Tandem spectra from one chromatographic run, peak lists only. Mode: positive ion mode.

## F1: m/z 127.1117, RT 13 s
strong (>30%): 109.101
medium (5-30%): 109.065 127.112
weak (<5%): 109.029

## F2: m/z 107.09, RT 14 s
strong (>30%): 105.070
medium (5-30%): 105.045

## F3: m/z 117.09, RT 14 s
strong (>30%): 115.054 117.091
medium (5-30%): 114.086

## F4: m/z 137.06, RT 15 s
strong (>30%): 109.065 109.101 137.060
medium (5-30%): 119.049 119.086

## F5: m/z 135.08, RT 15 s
strong (>30%): 107.049 107.086 135.080
medium (5-30%): 105.070 109.065 117.070
weak (<5%): 119.086 125.978 133.029

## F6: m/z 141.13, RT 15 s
strong (>30%): 123.081 123.117 141.128
medium (5-30%): 123.035

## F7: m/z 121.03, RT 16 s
strong (>30%): 103.055 105.070 121.029

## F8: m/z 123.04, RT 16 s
strong (>30%): 105.034
medium (5-30%): 108.057
weak (<5%): 107.049

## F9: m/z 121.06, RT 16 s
strong (>30%): 103.054 105.070
medium (5-30%): 105.045 107.874

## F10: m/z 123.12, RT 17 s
strong (>30%): 105.034 123.117

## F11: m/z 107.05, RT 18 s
strong (>30%): 107.049
medium (5-30%): 105.045 105.070

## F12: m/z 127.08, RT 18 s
strong (>30%): 109.101
medium (5-30%): 109.065
weak (<5%): 109.029

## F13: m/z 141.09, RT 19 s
strong (>30%): 123.080 123.117 141.091
medium (5-30%): 104.973 113.096

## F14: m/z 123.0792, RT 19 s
strong (>30%): 105.034 123.080
weak (<5%): 105.070

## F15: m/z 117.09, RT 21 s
strong (>30%): 115.054 117.091
medium (5-30%): 115.047

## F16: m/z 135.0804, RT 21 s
strong (>30%): 107.049 107.086 135.080
medium (5-30%): 105.070 109.065 117.070 119.086
weak (<5%): 127.035 130.998

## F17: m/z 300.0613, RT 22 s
strong (>30%): 300.062
medium (5-30%): 282.051 286.028
weak (<5%): 221.190 263.838 284.026 284.053

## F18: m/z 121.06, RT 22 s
strong (>30%): 103.055 105.071
medium (5-30%): 105.045 119.086

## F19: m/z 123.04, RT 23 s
strong (>30%): 105.034
medium (5-30%): 108.057

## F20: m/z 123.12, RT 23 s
strong (>30%): 105.034 123.117

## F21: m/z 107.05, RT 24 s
strong (>30%): 105.070 107.049
medium (5-30%): 105.045

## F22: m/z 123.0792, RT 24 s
strong (>30%): 105.034 123.080
weak (<5%): 108.057 121.101

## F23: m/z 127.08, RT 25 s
strong (>30%): 109.101
medium (5-30%): 109.065
weak (<5%): 109.028

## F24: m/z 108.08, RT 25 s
strong (>30%): 108.081
weak (<5%): 105.137

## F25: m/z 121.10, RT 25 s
strong (>30%): 103.055 105.070 121.101
medium (5-30%): 105.044
weak (<5%): 106.066

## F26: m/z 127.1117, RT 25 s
strong (>30%): 109.101
medium (5-30%): 109.065 127.112
weak (<5%): 109.028

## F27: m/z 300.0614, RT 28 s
strong (>30%): 300.062
medium (5-30%): 282.051 286.029
weak (<5%): 167.128 178.128 284.030 290.022

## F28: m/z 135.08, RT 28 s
strong (>30%): 107.049 107.086 135.080
medium (5-30%): 105.070 117.070 119.086
weak (<5%): 109.065

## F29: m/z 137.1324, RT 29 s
strong (>30%): 109.065 137.132
medium (5-30%): 109.101 119.049 119.086

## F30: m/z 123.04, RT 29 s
strong (>30%): 105.034
weak (<5%): 105.070

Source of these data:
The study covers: Homo sapiens, Felis catus
Instrument: qExactive
Run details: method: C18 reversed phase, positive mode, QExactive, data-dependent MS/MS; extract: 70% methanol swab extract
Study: Fermentation Festival Samples GNPS
